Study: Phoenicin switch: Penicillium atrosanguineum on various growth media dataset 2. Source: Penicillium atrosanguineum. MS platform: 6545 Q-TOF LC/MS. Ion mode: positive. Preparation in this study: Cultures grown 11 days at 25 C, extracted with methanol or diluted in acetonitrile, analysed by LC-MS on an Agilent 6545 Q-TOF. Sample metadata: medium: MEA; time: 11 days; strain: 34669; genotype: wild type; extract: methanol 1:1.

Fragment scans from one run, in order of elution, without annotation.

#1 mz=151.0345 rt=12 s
122.945 10
111.006 4
110.007 100
69.033 4
68.981 51
66.018 45

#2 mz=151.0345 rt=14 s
122.948 6
110.008 100
68.982 11
66.019 23

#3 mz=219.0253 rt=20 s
70.980 100

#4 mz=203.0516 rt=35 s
203.052 100
186.797 3
185.029 9
152.042 10
143.018 16
140.954 13
109.027 11
100.039 5
88.980 5
71.049 6
44.049 6

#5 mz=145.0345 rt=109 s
104.008 100
97.028 11
96.961 7
85.028 4
62.982 11
55.933 5
55.017 5

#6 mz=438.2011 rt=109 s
438.200 31
392.156 19
364.162 19
309.097 19
293.074 24
273.108 14
241.076 24
166.097 100
165.088 36
164.082 59
162.055 22
152.081 99
138.077 21
137.092 17
136.063 15
124.086 32
122.072 20
119.048 19

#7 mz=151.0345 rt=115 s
111.008 5
110.007 100
92.001 8
85.027 7
68.981 51
67.021 5
66.018 33

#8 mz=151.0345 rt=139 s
133.901 4
122.949 10
110.008 100
68.998 9
68.982 56
68.933 5
66.019 48
42.033 5

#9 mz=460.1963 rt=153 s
442.186 25
230.091 18
213.101 100
185.106 13
